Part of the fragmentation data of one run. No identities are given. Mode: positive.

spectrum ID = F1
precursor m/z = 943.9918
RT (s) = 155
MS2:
301.0737 : 18
302.0816 : 13
423.4217 : 16
424.4758 : 17
467.1825 : 15
500.5754 : 16
501.0651 : 13
577.6556 : 13
602.1697 : 16
605.6998 : 12
620.2437 : 13
676.2527 : 12
688.2087 : 12
695.0245 : 11
725.0980 : 13
751.6933 : 14
772.2861 : 13
794.8977 : 14
811.2412 : 14
826.2563 : 14
902.0204 : 13
943.9924 : 100
END

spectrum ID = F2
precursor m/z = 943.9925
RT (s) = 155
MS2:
362.1035 : 19
377.0238 : 26
422.2901 : 19
455.1376 : 16
458.1716 : 16
461.0195 : 17
478.5488 : 17
498.4789 : 28
513.0052 : 15
546.4080 : 15
570.0266 : 18
592.6351 : 17
622.8762 : 17
647.5936 : 21
656.8875 : 15
657.5042 : 16
691.6920 : 19
724.1134 : 16
784.1987 : 20
788.5100 : 18
878.7632 : 17
943.9974 : 100
END

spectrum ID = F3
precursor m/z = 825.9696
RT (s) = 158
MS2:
267.0396 : 15
337.9872 : 14
340.0638 : 10
402.1862 : 9
408.9387 : 11
434.1637 : 10
449.8999 : 10
511.5833 : 14
515.1223 : 13
527.0477 : 14
533.5835 : 11
534.2281 : 11
547.2411 : 9
549.6569 : 15
566.1747 : 15
627.6314 : 14
631.1040 : 12
713.5925 : 10
801.8384 : 11
807.2305 : 12
810.4215 : 11
825.9639 : 100
END

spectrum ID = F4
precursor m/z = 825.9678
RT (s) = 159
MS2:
279.1408 : 8
342.8139 : 8
376.1131 : 9
474.1626 : 8
476.4091 : 7
479.0777 : 7
499.0084 : 9
500.1042 : 8
518.9750 : 7
570.4382 : 9
584.6387 : 10
625.2063 : 8
640.1555 : 9
643.0415 : 12
659.2621 : 7
669.6929 : 13
694.0109 : 7
708.3087 : 9
756.3541 : 7
812.2219 : 10
823.0023 : 8
825.9661 : 100
END

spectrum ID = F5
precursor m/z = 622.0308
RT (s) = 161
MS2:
197.0833 : 12
208.0576 : 11
234.1331 : 11
254.0230 : 13
272.1658 : 10
275.1390 : 13
279.1552 : 13
295.1632 : 14
304.1484 : 10
376.0867 : 10
378.1710 : 19
452.0146 : 11
477.9876 : 11
492.3048 : 10
503.0930 : 14
503.1497 : 10
539.2656 : 13
540.0196 : 41
556.2653 : 12
620.1761 : 10
620.3066 : 10
622.0287 : 100
END

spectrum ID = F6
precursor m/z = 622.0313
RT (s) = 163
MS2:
199.1261 : 11
211.0903 : 13
233.0957 : 10
356.1282 : 12
359.1187 : 16
369.1543 : 13
392.9658 : 12
393.2925 : 11
402.1522 : 12
403.1230 : 11
413.9761 : 12
418.2372 : 15
477.9878 : 26
508.1833 : 14
508.3045 : 11
511.0263 : 15
540.0037 : 16
571.1191 : 14
585.4003 : 12
602.0155 : 20
618.3527 : 11
622.0290 : 100
END

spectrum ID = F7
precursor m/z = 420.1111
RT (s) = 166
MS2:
181.9978 : 17
186.0587 : 23
216.0429 : 100
225.0316 : 25
226.0387 : 21
226.1002 : 17
227.1055 : 16
242.0205 : 17
248.1170 : 16
260.0364 : 25
263.0363 : 31
270.9397 : 16
290.0841 : 74
292.2089 : 15
295.1432 : 19
303.0871 : 38
304.0936 : 21
305.0965 : 17
306.9357 : 20
319.0913 : 15
321.6712 : 26
350.1248 : 16
END

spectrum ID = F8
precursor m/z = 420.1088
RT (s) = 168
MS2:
214.0316 : 19
216.0454 : 88
217.0482 : 22
218.0417 : 54
218.9807 : 12
225.0447 : 12
242.0475 : 11
260.0317 : 56
262.0315 : 14
275.0506 : 11
290.0818 : 45
292.0810 : 26
293.8874 : 11
303.0879 : 100
304.0987 : 53
305.0892 : 60
314.0884 : 12
317.1111 : 13
322.0793 : 10
331.1216 : 36
332.1344 : 15
333.1258 : 11
END

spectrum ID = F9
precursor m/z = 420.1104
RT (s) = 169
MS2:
167.9810 : 8
216.0437 : 100
217.0448 : 25
218.0412 : 29
226.0405 : 24
260.0363 : 34
290.0827 : 47
291.0833 : 14
292.0788 : 12
293.0733 : 7
303.0921 : 47
304.0988 : 39
305.0947 : 30
306.0977 : 8
306.1187 : 8
317.1039 : 10
323.0576 : 11
324.0696 : 7
336.0765 : 12
349.1328 : 7
356.1335 : 7
390.1112 : 7
END

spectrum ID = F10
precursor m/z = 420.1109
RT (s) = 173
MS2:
200.0203 : 6
214.0259 : 9
216.0441 : 100
216.9809 : 22
218.0413 : 51
226.0376 : 10
228.0335 : 8
260.0331 : 30
261.0439 : 7
262.0328 : 12
290.0826 : 48
292.0811 : 17
303.0900 : 61
304.0970 : 30
305.0924 : 20
306.1007 : 11
317.1046 : 11
322.0689 : 17
331.1184 : 21
334.0730 : 13
336.0866 : 7
349.1283 : 9
END

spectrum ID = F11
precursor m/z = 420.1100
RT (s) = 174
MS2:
198.9698 : 5
216.0434 : 100
216.9774 : 6
217.0442 : 9
218.0417 : 20
226.0398 : 8
228.0360 : 10
260.0318 : 34
262.0330 : 8
269.2024 : 6
290.0837 : 58
291.0858 : 11
292.0847 : 17
303.0933 : 52
304.0936 : 25
305.0884 : 31
306.0937 : 13
317.1102 : 14
319.1038 : 5
322.0780 : 8
331.1203 : 12
349.1321 : 6
END

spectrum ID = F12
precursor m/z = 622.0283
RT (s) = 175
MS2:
182.9953 : 12
219.0705 : 12
257.1118 : 13
281.1768 : 11
288.9395 : 13
308.6754 : 16
334.9417 : 13
350.1901 : 14
355.0239 : 13
386.1769 : 14
398.1252 : 19
403.1737 : 12
424.9822 : 13
429.1575 : 15
438.5120 : 16
440.1941 : 19
459.1348 : 13
475.9998 : 11
495.1850 : 12
506.9725 : 13
525.2256 : 12
622.0268 : 100
END

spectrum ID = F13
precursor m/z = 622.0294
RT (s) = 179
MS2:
208.0638 : 11
229.0811 : 9
230.1309 : 11
268.9370 : 9
270.1005 : 9
278.1567 : 8
309.0793 : 9
313.1250 : 10
338.0956 : 8
342.6592 : 10
369.1339 : 10
381.1704 : 9
385.1459 : 9
406.1789 : 14
407.2053 : 9
438.0461 : 9
456.1666 : 10
477.9945 : 9
486.0876 : 8
530.7389 : 9
607.3210 : 9
622.0293 : 100
END

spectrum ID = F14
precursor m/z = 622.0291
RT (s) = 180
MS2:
219.1283 : 11
229.0918 : 13
274.1857 : 11
300.1133 : 19
372.1463 : 12
375.2051 : 17
400.0909 : 16
407.1848 : 12
422.1584 : 13
434.1662 : 11
435.6687 : 14
443.9367 : 11
455.9900 : 11
469.6502 : 12
477.9962 : 13
479.2029 : 11
482.1526 : 14
488.7401 : 13
590.2181 : 18
602.2451 : 12
604.3103 : 12
622.0256 : 100
END

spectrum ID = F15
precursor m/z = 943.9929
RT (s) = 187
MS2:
373.1458 : 10
395.4832 : 9
409.4882 : 9
424.4871 : 13
470.6984 : 10
476.0807 : 9
480.4692 : 9
489.4905 : 9
604.5665 : 10
636.0900 : 10
645.1833 : 9
653.6301 : 10
679.0356 : 9
713.5450 : 12
723.7600 : 12
728.7018 : 9
743.5001 : 13
756.6379 : 10
762.0275 : 13
893.1343 : 9
903.0264 : 12
943.9896 : 100
END

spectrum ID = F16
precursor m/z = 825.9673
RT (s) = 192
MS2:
486.0615 : 7
550.1266 : 15
580.7120 : 7
581.9495 : 7
612.0782 : 9
618.6432 : 10
628.2360 : 7
644.5283 : 7
650.5708 : 9
657.1713 : 8
661.2087 : 6
662.5628 : 10
662.6997 : 7
672.9492 : 7
696.1856 : 8
722.2551 : 7
744.7988 : 7
762.8483 : 8
767.4547 : 7
810.3953 : 7
822.0275 : 18
825.9667 : 100
END

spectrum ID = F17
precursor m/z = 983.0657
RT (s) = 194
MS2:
308.7743 : 15
330.1208 : 19
398.0787 : 18
509.6973 : 16
563.0762 : 23
626.3057 : 19
645.2610 : 19
708.6874 : 17
723.1207 : 16
730.3112 : 24
731.2059 : 15
737.6330 : 17
752.0784 : 16
755.2128 : 17
768.2762 : 18
780.2171 : 16
786.4013 : 23
893.4468 : 18
922.0143 : 100
923.0234 : 26
923.0668 : 20
976.3961 : 18
END

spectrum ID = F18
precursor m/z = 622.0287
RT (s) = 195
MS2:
203.0973 : 12
211.1479 : 9
247.0279 : 11
248.1469 : 12
279.1375 : 14
308.1349 : 9
346.0912 : 9
356.1164 : 10
364.4513 : 9
379.1341 : 13
410.1877 : 12
417.1818 : 10
435.6784 : 9
456.1792 : 9
474.1176 : 9
474.9805 : 9
488.1929 : 11
502.2303 : 10
519.2092 : 9
526.0378 : 9
536.2607 : 9
622.0284 : 100
END

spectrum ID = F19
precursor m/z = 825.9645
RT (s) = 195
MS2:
194.0787 : 10
263.1066 : 11
305.0320 : 10
329.9482 : 12
435.1317 : 11
521.5939 : 18
523.6752 : 11
546.7639 : 17
553.8867 : 11
555.0133 : 13
589.1925 : 15
651.2178 : 11
672.2386 : 11
676.3275 : 12
680.3691 : 14
727.3318 : 11
734.6724 : 12
735.9774 : 12
763.1977 : 11
784.2283 : 10
823.0175 : 11
825.9633 : 100
END

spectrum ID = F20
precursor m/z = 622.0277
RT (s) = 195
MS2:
244.1281 : 8
327.1574 : 8
331.0765 : 10
340.1299 : 9
348.0906 : 10
392.1738 : 9
417.2036 : 11
427.1539 : 8
440.2448 : 10
449.6635 : 8
451.5237 : 9
471.8942 : 11
492.6795 : 8
514.2088 : 9
521.2506 : 9
527.0427 : 13
541.0097 : 11
560.6293 : 13
580.2665 : 9
586.2776 : 8
620.2283 : 10
622.0235 : 100
END

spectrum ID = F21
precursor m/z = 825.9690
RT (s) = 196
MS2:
337.1041 : 11
353.1262 : 11
438.5259 : 14
440.1979 : 11
446.0974 : 13
496.2469 : 11
497.9278 : 11
507.5640 : 18
509.0522 : 13
520.2449 : 14
531.2500 : 11
558.6457 : 10
563.1328 : 11
563.1905 : 10
566.6882 : 11
583.7708 : 11
633.1819 : 12
657.2305 : 13
663.2190 : 10
688.7433 : 12
731.3366 : 14
825.9676 : 100
END

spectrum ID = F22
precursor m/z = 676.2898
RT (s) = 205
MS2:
212.1021 : 19
223.1093 : 17
227.0997 : 17
239.1414 : 18
253.0776 : 18
261.1169 : 23
263.1201 : 15
273.1815 : 19
274.8913 : 15
301.0711 : 19
341.1135 : 46
342.1075 : 17
357.1228 : 16
374.0968 : 17
408.1880 : 22
410.0279 : 18
425.0411 : 23
426.1632 : 22
426.1996 : 100
501.1998 : 16
552.2659 : 20
558.2284 : 19
END

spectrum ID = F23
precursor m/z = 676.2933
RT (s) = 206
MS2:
196.0496 : 16
203.0596 : 15
214.0938 : 17
220.0406 : 18
223.1067 : 23
238.0836 : 15
287.1263 : 18
312.1326 : 18
341.1072 : 100
341.1879 : 14
383.0850 : 19
400.0349 : 16
408.1968 : 18
418.0889 : 14
426.1932 : 72
477.1406 : 14
492.7058 : 21
522.2067 : 18
527.1930 : 16
536.5414 : 15
615.2080 : 15
640.2565 : 18
END

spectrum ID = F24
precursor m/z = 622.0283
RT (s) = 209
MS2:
212.0742 : 13
291.0225 : 12
341.1266 : 13
353.1139 : 12
353.1435 : 13
361.0803 : 13
362.1095 : 13
377.1579 : 13
379.1348 : 13
391.1284 : 16
395.1381 : 13
430.1147 : 12
433.1208 : 12
460.1594 : 14
471.0361 : 18
475.1225 : 16
495.1809 : 12
503.7393 : 12
522.2674 : 14
536.7013 : 13
559.7356 : 14
622.0261 : 100
END

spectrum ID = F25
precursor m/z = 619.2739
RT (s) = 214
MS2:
193.1166 : 100
254.1792 : 57
284.0840 : 100
296.0820 : 65
308.1201 : 65
324.0695 : 65
330.1416 : 57
336.8875 : 67
341.1138 : 66
352.1258 : 61
376.1422 : 80
411.9877 : 62
417.6820 : 66
425.1385 : 58
431.1222 : 61
450.7712 : 74
469.6759 : 57
475.2726 : 70
540.0017 : 83
599.2643 : 83
603.2887 : 68
610.2885 : 70
END

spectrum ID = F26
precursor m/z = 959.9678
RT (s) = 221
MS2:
233.0766 : 23
377.1256 : 17
433.0862 : 17
464.5264 : 20
465.2231 : 21
520.9471 : 20
585.4679 : 21
598.8964 : 18
656.7954 : 17
731.4793 : 23
750.2322 : 18
753.0674 : 18
820.0288 : 18
821.4167 : 18
841.4075 : 18
857.3273 : 18
886.7518 : 17
888.4120 : 25
891.3843 : 18
922.0471 : 31
957.9930 : 100
958.0752 : 18
END

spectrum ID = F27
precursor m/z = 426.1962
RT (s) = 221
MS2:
184.0642 : 11
184.1032 : 15
202.1053 : 10
206.0897 : 12
234.1339 : 93
243.1147 : 14
246.1046 : 14
247.9272 : 13
249.1228 : 10
262.1284 : 18
265.0221 : 15
267.1684 : 11
289.1927 : 16
294.1556 : 100
295.1538 : 17
304.1757 : 13
312.1474 : 13
343.7148 : 14
348.1298 : 12
395.2205 : 15
396.1901 : 11
409.2297 : 10
END

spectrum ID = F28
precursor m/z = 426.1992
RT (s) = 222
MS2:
184.0718 : 10
191.0801 : 10
202.1053 : 16
222.9736 : 10
225.1254 : 9
229.1242 : 9
234.1339 : 100
239.1346 : 9
241.0732 : 8
267.1788 : 9
271.1438 : 11
291.1716 : 10
294.1554 : 23
295.1534 : 13
295.1909 : 10
296.0815 : 9
310.1176 : 11
314.1020 : 11
318.9625 : 10
353.2067 : 9
410.2237 : 11
412.1402 : 12
END

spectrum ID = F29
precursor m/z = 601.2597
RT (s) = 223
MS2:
184.0781 : 10
193.0542 : 10
229.0974 : 11
240.1311 : 9
244.1274 : 10
275.0733 : 11
313.0530 : 9
340.1248 : 78
365.6672 : 9
385.2032 : 10
396.1988 : 14
399.2066 : 9
408.1860 : 100
409.1859 : 20
409.6935 : 12
416.1353 : 9
444.2077 : 11
483.7560 : 17
484.1886 : 10
500.2172 : 9
506.6764 : 9
526.2273 : 10
END

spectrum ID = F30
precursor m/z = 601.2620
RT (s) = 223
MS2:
228.1187 : 20
240.1308 : 18
251.0704 : 16
282.1823 : 15
292.1335 : 19
319.0989 : 17
331.0304 : 17
332.7403 : 17
340.1270 : 100
341.1274 : 18
345.1355 : 16
349.0906 : 16
390.1762 : 16
396.7061 : 15
408.1844 : 76
415.1887 : 22
417.1600 : 15
432.1244 : 15
462.9481 : 14
465.1161 : 15
494.2537 : 15
580.3290 : 16
END

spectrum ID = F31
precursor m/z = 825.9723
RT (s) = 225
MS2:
244.1305 : 13
291.1383 : 11
309.1551 : 10
490.1513 : 13
497.1382 : 13
558.7499 : 12
588.7810 : 15
598.7068 : 12
602.5298 : 14
612.2921 : 13
619.5245 : 10
648.1815 : 13
672.4537 : 11
682.2704 : 12
687.9980 : 13
689.1902 : 11
690.8729 : 13
762.1959 : 10
806.8792 : 11
817.7827 : 12
822.0405 : 14
825.9662 : 100
END

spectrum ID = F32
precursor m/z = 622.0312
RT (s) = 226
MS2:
182.9887 : 13
184.0868 : 14
247.9274 : 12
257.1385 : 14
278.0547 : 14
293.0850 : 13
295.1223 : 16
299.1181 : 13
320.0720 : 20
351.0025 : 13
369.2040 : 15
380.1025 : 16
418.1376 : 14
430.1582 : 14
436.0235 : 16
463.0914 : 16
475.9932 : 17
495.1767 : 15
537.8146 : 13
540.0076 : 16
565.7534 : 21
622.0311 : 100
END

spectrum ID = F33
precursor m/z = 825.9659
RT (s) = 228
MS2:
194.1202 : 18
358.1360 : 12
380.1218 : 13
388.0275 : 12
404.2572 : 13
436.1599 : 13
466.1042 : 12
467.2190 : 14
505.1702 : 15
510.0098 : 12
536.1113 : 14
548.9597 : 12
575.2242 : 14
593.0472 : 15
614.1040 : 14
619.3040 : 12
628.7615 : 15
636.1539 : 15
656.2263 : 14
767.0818 : 12
822.0231 : 12
825.9709 : 100
END

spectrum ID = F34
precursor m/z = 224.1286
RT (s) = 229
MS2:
167.1199 : 4
182.0807 : 6
191.0792 : 10
192.1341 : 9
193.0746 : 10
194.0769 : 13
195.0831 : 18
195.1903 : 4
203.0431 : 9
224.1256 : 100
END

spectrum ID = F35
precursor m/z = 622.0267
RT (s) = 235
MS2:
184.1827 : 8
295.1257 : 7
305.1669 : 7
354.1825 : 7
376.9666 : 7
387.1792 : 8
409.7007 : 6
475.2042 : 7
480.4881 : 8
529.2485 : 7
537.2529 : 6
541.2229 : 6
546.7478 : 6
561.7791 : 8
562.2641 : 6
577.1387 : 6
581.2429 : 6
586.6494 : 6
591.1949 : 6
603.2935 : 6
619.3527 : 6
622.0273 : 100
END

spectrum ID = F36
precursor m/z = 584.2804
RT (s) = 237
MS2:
184.0722 : 100
264.8683 : 9
287.1412 : 14
308.1531 : 12
334.1926 : 8
353.1483 : 11
355.0731 : 8
362.2095 : 18
370.1473 : 11
371.1240 : 11
390.1913 : 10
419.9342 : 10
425.2483 : 13
447.4368 : 13
458.8523 : 8
508.2764 : 8
546.2560 : 10
548.1271 : 12
549.2363 : 12
549.9188 : 8
570.2336 : 9
581.3502 : 16
END

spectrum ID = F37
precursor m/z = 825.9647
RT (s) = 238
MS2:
216.1288 : 13
240.0899 : 17
430.2177 : 13
519.5226 : 14
532.7127 : 12
544.1004 : 12
546.1733 : 13
552.9700 : 15
574.2950 : 14
588.7482 : 13
609.1536 : 16
615.9955 : 14
652.2247 : 13
655.1995 : 19
662.3611 : 12
662.5887 : 18
731.1896 : 12
740.7101 : 13
809.3750 : 16
822.0123 : 20
823.0386 : 13
825.9646 : 100
END

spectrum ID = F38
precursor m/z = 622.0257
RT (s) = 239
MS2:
271.1233 : 16
333.8925 : 15
356.9842 : 14
366.1049 : 14
381.2058 : 17
412.1158 : 18
413.9742 : 16
426.7774 : 14
432.0723 : 14
438.2514 : 17
456.8033 : 14
462.2568 : 15
477.9875 : 14
500.9965 : 18
515.1891 : 14
528.3150 : 14
541.0021 : 18
561.2200 : 17
571.2574 : 16
588.8253 : 16
600.2397 : 16
622.0268 : 100
END

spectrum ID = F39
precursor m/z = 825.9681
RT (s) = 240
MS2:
185.0933 : 11
280.1265 : 12
324.1657 : 19
416.9583 : 12
472.0033 : 13
567.7852 : 16
582.6580 : 12
588.7348 : 12
606.9670 : 12
621.3896 : 12
629.0648 : 15
671.0713 : 11
712.0594 : 12
722.1413 : 11
750.0165 : 12
760.8122 : 11
787.2733 : 13
805.6902 : 15
821.9030 : 12
822.0229 : 26
823.0200 : 13
825.9655 : 100
END

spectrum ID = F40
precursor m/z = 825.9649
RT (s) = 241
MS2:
407.8765 : 9
413.2712 : 11
438.1614 : 9
479.2140 : 10
530.3040 : 9
557.1931 : 9
564.1675 : 11
565.0259 : 10
597.1469 : 13
598.7648 : 12
631.7241 : 9
632.1354 : 10
642.8166 : 9
647.1393 : 9
655.1802 : 11
656.2794 : 13
670.5134 : 10
721.7457 : 10
722.2337 : 9
810.3416 : 10
816.3243 : 9
825.9677 : 100
END

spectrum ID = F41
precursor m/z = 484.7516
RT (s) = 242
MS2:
184.0720 : 40
185.1014 : 14
213.1165 : 25
217.1319 : 20
231.1176 : 20
245.1287 : 19
254.1562 : 26
290.1732 : 17
319.1033 : 17
325.1293 : 15
340.1889 : 16
344.9339 : 15
345.0892 : 14
360.0976 : 14
383.2126 : 27
384.1992 : 15
388.1733 : 14
394.4820 : 15
401.2226 : 14
454.1674 : 17
466.2790 : 100
467.2781 : 29
END

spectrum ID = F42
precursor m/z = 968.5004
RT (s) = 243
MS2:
245.0979 : 7
288.0788 : 9
414.1558 : 11
494.2097 : 8
510.4991 : 7
664.5692 : 8
670.6931 : 9
680.6310 : 9
709.3913 : 8
742.6747 : 12
756.6637 : 8
762.8674 : 8
775.0128 : 8
779.8000 : 7
808.8502 : 7
821.4833 : 8
829.1454 : 9
872.1421 : 8
880.2745 : 7
922.0226 : 17
947.4863 : 7
968.4941 : 100
END

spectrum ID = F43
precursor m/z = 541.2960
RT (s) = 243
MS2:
170.0469 : 16
230.1199 : 22
251.0802 : 14
277.0667 : 20
302.1648 : 19
337.1655 : 22
343.9890 : 18
362.1491 : 16
362.8800 : 15
365.2420 : 16
412.9100 : 16
420.2244 : 16
423.1116 : 19
432.6925 : 15
433.1839 : 15
445.0501 : 20
445.2422 : 18
447.2436 : 19
454.0934 : 21
464.0755 : 18
529.2424 : 17
541.2980 : 100
END

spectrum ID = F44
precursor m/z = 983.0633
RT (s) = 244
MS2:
198.0727 : 11
237.1289 : 10
399.1464 : 11
426.1566 : 10
573.2361 : 11
602.8725 : 11
607.6977 : 14
649.7427 : 9
653.1788 : 11
733.7491 : 10
757.5904 : 15
791.6219 : 10
803.3232 : 11
827.6774 : 9
832.1161 : 9
836.3029 : 12
842.2423 : 12
922.0050 : 100
923.0181 : 23
938.3159 : 12
943.9833 : 20
961.7353 : 12
END

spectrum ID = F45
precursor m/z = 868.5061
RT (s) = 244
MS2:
209.0977 : 8
251.1413 : 9
306.0134 : 12
323.0673 : 8
471.1924 : 9
477.2332 : 8
477.7465 : 8
490.2726 : 9
513.2073 : 8
557.2433 : 8
561.2470 : 11
619.0511 : 9
619.6719 : 9
632.2418 : 9
665.2997 : 8
687.7834 : 8
705.5658 : 8
710.5620 : 8
785.1622 : 9
799.2537 : 10
829.9943 : 13
868.5013 : 100
END

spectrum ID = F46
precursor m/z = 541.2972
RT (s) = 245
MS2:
180.1418 : 17
184.0724 : 37
186.0272 : 23
201.1387 : 18
239.1065 : 19
255.0901 : 18
292.1589 : 17
343.6606 : 16
378.1127 : 21
396.1289 : 23
401.1684 : 16
402.8207 : 20
424.4674 : 25
453.9387 : 20
460.1759 : 19
476.0995 : 17
483.2234 : 18
491.2364 : 17
506.2984 : 21
514.2573 : 17
539.3623 : 17
541.2965 : 100
END

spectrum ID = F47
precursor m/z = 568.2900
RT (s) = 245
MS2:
184.0725 : 100
204.0854 : 16
254.1278 : 18
254.1662 : 17
256.1045 : 12
275.2044 : 17
291.0875 : 24
323.1798 : 20
340.0152 : 12
356.0558 : 13
362.9857 : 14
367.1862 : 13
375.2203 : 13
393.9560 : 26
396.1479 : 13
400.1960 : 16
413.1609 : 16
465.6827 : 18
468.1035 : 14
489.2412 : 13
499.2146 : 13
530.3155 : 12
END

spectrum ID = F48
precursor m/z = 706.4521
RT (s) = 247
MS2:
184.0737 : 24
201.1217 : 8
222.1659 : 10
306.1646 : 9
309.0478 : 14
324.9007 : 10
346.1729 : 7
390.1898 : 8
416.1734 : 8
424.9898 : 8
465.2635 : 9
503.0631 : 9
503.1711 : 8
514.9763 : 9
515.1121 : 8
539.7490 : 8
544.2693 : 10
569.3334 : 8
608.0986 : 9
636.9300 : 8
668.5507 : 9
706.4500 : 100
END

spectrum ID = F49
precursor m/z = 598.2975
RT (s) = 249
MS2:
184.0710 : 100
215.0917 : 10
237.1514 : 14
260.0762 : 9
288.1343 : 8
293.1313 : 12
297.1513 : 11
356.6843 : 8
399.0280 : 8
409.0025 : 9
420.1311 : 9
422.1896 : 8
455.1810 : 9
455.9731 : 9
468.1976 : 13
469.3720 : 8
482.1245 : 13
486.9304 : 9
512.1760 : 11
519.0167 : 8
560.1154 : 8
565.3286 : 10
END

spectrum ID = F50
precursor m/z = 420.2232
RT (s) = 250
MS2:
184.0721 : 19
184.1649 : 9
198.0875 : 10
219.1374 : 9
230.1812 : 18
236.1396 : 11
239.0792 : 9
245.0704 : 8
249.0470 : 16
263.0802 : 9
267.0493 : 8
267.1185 : 8
283.1758 : 10
288.1837 : 100
289.1822 : 24
290.1903 : 11
290.2086 : 11
302.0479 : 12
305.1883 : 10
308.1876 : 9
356.9830 : 9
366.6852 : 11
END

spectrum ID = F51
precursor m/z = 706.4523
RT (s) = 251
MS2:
184.0714 : 11
250.1415 : 9
257.1115 : 9
311.0968 : 10
408.1447 : 9
447.0474 : 9
456.5553 : 9
459.1938 : 8
461.7442 : 8
534.7843 : 7
535.0424 : 7
553.5217 : 10
564.5621 : 10
570.8278 : 8
575.1332 : 11
585.2734 : 8
600.2913 : 7
611.3713 : 8
656.2384 : 7
666.3289 : 8
704.3536 : 10
706.4562 : 100
END

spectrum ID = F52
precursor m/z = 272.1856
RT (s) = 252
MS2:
168.1756 : 5
171.0340 : 4
172.0817 : 3
192.1327 : 4
193.0978 : 5
193.1617 : 4
195.1318 : 4
210.1151 : 4
210.1499 : 13
214.1223 : 4
219.0145 : 6
222.1545 : 7
223.1515 : 4
224.1643 : 4
225.0601 : 3
229.1557 : 4
231.0951 : 3
239.0783 : 7
240.1588 : 35
241.1629 : 7
245.0907 : 4
272.1859 : 100
END

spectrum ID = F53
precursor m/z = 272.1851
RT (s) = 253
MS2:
164.9873 : 5
176.1460 : 8
180.1301 : 7
182.1255 : 7
194.1522 : 7
197.0932 : 4
200.0276 : 6
204.1372 : 5
204.1716 : 9
206.1132 : 7
210.1485 : 8
211.1485 : 9
212.1651 : 8
228.0103 : 5
240.1569 : 37
241.1565 : 6
270.2746 : 5
272.1864 : 100
END

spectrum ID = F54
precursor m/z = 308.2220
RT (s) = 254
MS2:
171.0727 : 8
176.1083 : 13
181.0845 : 8
204.1468 : 11
220.0627 : 9
239.0893 : 9
241.0850 : 11
247.1662 : 12
263.2220 : 8
275.1776 : 11
290.1355 : 4
290.2140 : 86
291.2088 : 14
292.7045 : 4
308.2195 : 100
END

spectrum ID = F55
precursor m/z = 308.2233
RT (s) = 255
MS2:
176.1290 : 12
179.1437 : 12
192.1386 : 10
206.9932 : 8
212.8566 : 8
221.0820 : 9
234.0190 : 8
239.0533 : 7
244.1307 : 11
248.1995 : 13
249.0639 : 9
253.0807 : 9
260.2045 : 5
262.2088 : 11
272.2010 : 4
274.0937 : 4
288.1996 : 8
290.2098 : 100
291.2297 : 14
292.2107 : 8
308.2260 : 91
END

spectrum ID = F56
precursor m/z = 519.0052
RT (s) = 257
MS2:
184.0751 : 36
185.0737 : 33
191.1385 : 34
192.0996 : 33
228.0741 : 43
263.1347 : 36
268.0989 : 36
300.1650 : 33
321.9607 : 40
340.1938 : 35
347.1162 : 32
362.1584 : 33
386.4760 : 100
395.4799 : 47
395.9851 : 34
414.4718 : 42
424.4735 : 38
425.1536 : 45
456.6645 : 33
465.2487 : 57
471.1960 : 35
503.2978 : 52
END

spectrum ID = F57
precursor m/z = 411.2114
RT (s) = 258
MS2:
170.0814 : 14
184.0726 : 25
206.1783 : 12
209.1290 : 14
220.0441 : 13
224.1007 : 13
236.1522 : 11
240.9505 : 8
246.1878 : 8
253.0308 : 10
254.9953 : 11
281.0641 : 13
295.9743 : 10
301.1720 : 14
308.6684 : 8
321.1443 : 10
322.2001 : 8
326.2145 : 12
332.1384 : 12
358.1640 : 10
408.2804 : 9
411.2161 : 100
END

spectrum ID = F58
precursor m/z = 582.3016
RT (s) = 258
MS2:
184.0726 : 100
184.1106 : 11
305.1148 : 9
315.1408 : 13
332.0300 : 11
345.4056 : 11
364.9698 : 9
374.8306 : 15
386.1423 : 13
396.1350 : 12
397.1869 : 11
411.7070 : 11
414.2201 : 10
426.7228 : 10
441.2171 : 9
461.1721 : 9
468.1321 : 13
510.3367 : 10
517.3413 : 9
544.0983 : 10
550.2308 : 15
565.9701 : 9
END

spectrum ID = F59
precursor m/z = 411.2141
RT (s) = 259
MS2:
184.0762 : 16
187.1062 : 6
211.0386 : 6
232.1705 : 5
241.0787 : 8
241.1463 : 5
252.0975 : 6
257.0800 : 4
258.9442 : 5
266.2489 : 8
289.1672 : 5
290.2131 : 5
300.1222 : 5
313.2031 : 4
321.2102 : 5
326.0627 : 4
332.2184 : 5
360.1779 : 4
367.2436 : 4
375.2509 : 4
391.2418 : 4
411.2122 : 100
END

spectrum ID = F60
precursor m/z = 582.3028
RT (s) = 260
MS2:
183.0030 : 10
184.0713 : 100
193.1220 : 10
204.0934 : 9
231.1306 : 10
251.0164 : 12
277.1758 : 10
293.2175 : 10
349.1331 : 9
366.1650 : 9
366.2334 : 10
367.0901 : 11
370.4565 : 9
387.1898 : 13
412.2198 : 11
419.2218 : 9
438.1615 : 9
470.1767 : 14
494.3075 : 9
508.2204 : 10
514.2548 : 11
568.1332 : 9
END

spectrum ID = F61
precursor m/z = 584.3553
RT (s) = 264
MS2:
184.0726 : 100
245.0720 : 9
259.1059 : 10
283.2278 : 14
318.0236 : 10
337.0455 : 14
338.2115 : 10
342.0513 : 13
382.8233 : 10
412.1979 : 14
413.0782 : 10
413.2132 : 14
419.1913 : 11
422.2518 : 13
437.0114 : 15
438.2374 : 12
448.2141 : 16
466.2781 : 20
486.1230 : 11
508.2145 : 10
517.3240 : 14
565.9586 : 15
END

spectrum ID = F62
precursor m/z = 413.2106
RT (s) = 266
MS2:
184.0719 : 5
216.0555 : 5
225.0379 : 5
233.1022 : 6
245.0656 : 6
250.1765 : 6
260.1109 : 8
267.0901 : 5
273.1016 : 11
275.1326 : 5
278.0161 : 8
287.0893 : 7
288.9925 : 8
290.9994 : 5
292.2210 : 5
300.1798 : 8
327.1512 : 5
336.9973 : 5
363.2159 : 8
381.1926 : 9
403.7570 : 7
413.2130 : 100
END

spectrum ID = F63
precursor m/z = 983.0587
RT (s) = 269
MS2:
310.1587 : 15
363.1271 : 11
426.2319 : 13
430.1128 : 11
460.3349 : 14
477.1805 : 16
592.1951 : 15
598.1607 : 15
610.1824 : 13
652.5485 : 13
655.8736 : 13
669.3156 : 14
677.0440 : 17
687.9937 : 12
692.2170 : 12
775.1910 : 16
776.0540 : 18
779.7308 : 12
800.1347 : 16
828.4079 : 14
922.0049 : 100
923.0018 : 15
END

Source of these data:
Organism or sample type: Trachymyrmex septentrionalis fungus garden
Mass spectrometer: maXis
Sample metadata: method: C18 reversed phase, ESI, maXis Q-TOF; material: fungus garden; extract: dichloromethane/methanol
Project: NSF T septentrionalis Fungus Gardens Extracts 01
